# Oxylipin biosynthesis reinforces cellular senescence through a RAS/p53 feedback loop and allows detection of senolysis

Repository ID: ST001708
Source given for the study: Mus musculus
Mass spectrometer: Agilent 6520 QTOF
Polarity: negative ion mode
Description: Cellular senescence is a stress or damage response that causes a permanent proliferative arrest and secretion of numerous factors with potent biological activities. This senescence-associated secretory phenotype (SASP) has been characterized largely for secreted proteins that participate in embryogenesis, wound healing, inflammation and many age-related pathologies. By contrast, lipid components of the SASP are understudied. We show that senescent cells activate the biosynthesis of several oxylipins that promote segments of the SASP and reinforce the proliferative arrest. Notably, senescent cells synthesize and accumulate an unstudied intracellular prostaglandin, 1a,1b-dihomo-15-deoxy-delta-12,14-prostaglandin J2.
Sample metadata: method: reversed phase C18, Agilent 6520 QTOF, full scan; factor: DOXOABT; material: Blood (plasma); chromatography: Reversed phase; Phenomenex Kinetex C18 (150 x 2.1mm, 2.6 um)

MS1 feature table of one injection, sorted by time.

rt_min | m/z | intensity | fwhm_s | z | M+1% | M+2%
23.74 | 459.302 | 1.6e3 | 15 | - | - | -
23.74 | 273.137 | 1.4e3 | 19 | - | - | -
23.76 | 297.270 | 3.0e3 | 7 | - | - | -
23.76 | 351.251 | 2.1e3 | 58 | - | - | -
23.76 | 284.932 | 1.7e3 | 18 | - | - | -
23.76 | 185.083 | 1.5e3 | 5 | - | - | -
23.76 | 267.194 | 1.5e3 | 7 | - | - | -
23.76 | 383.293 | 1.4e3 | 6 | - | - | -
23.76 | 183.065 | 1.3e3 | 15 | - | - | -
23.76 | 81.035 | 1.3e3 | 37 | - | - | -
23.76 | 507.388 | 1.3e3 | 25 | - | - | -
23.76 | 167.140 | 1.2e3 | 23 | - | - | -
23.78 | 153.091 | 2.9e3 | 34 | - | - | -
23.78 | 125.094 | 2.3e3 | 141 | - | - | -
23.78 | 143.069 | 2.1e3 | 47 | - | - | -
23.78 | 159.069 | 1.3e3 | 13 | - | - | -
23.78 | 165.125 | 1.2e3 | 11 | - | - | -
23.80 | 293.178 | 2.6e3 | 23 | - | - | -
23.80 | 371.212 | 1.4e3 | 21 | - | - | -
23.80 | 457.296 | 1.4e3 | 9 | - | - | -
23.80 | 525.400 | 1.4e3 | 10 | - | - | -
23.80 | 783.506 | 1.3e3 | 13 | - | - | -
23.80 | 667.460 | 1.2e3 | 9 | - | - | -
23.81 | 157.050 | 1.4e3 | 13 | - | - | -
23.83 | 139.108 | 2.0e3 | 19 | - | - | -
23.83 | 123.080 | 2.0e3 | 113 | - | - | -
23.83 | 381.323 | 1.7e3 | 13 | - | - | -
23.83 | 423.336 | 1.4e3 | 22 | - | - | -
23.85 | 215.137 | 1.4e3 | 15 | - | - | -
23.85 | 373.201 | 1.2e3 | 12 | - | - | -
23.88 | 171.100 | 2.3e3 | 4 | - | - | -
23.88 | 171.065 | 2.1e3 | 4 | - | - | -
23.88 | 193.118 | 1.4e3 | 12 | - | - | -
23.90 | 378.919 | 1.6e3 | 40 | - | - | -
23.90 | 583.371 | 1.3e3 | 9 | - | - | -
23.91 | 157.084 | 2.3e3 | 15 | - | - | -
23.91 | 311.242 | 1.3e3 | 14 | - | - | -
23.93 | 84.011 | 1.6e3 | 17 | - | - | -
23.93 | 479.405 | 1.5e3 | 10 | - | - | -
23.95 | 421.331 | 2.0e3 | 5 | - | - | -
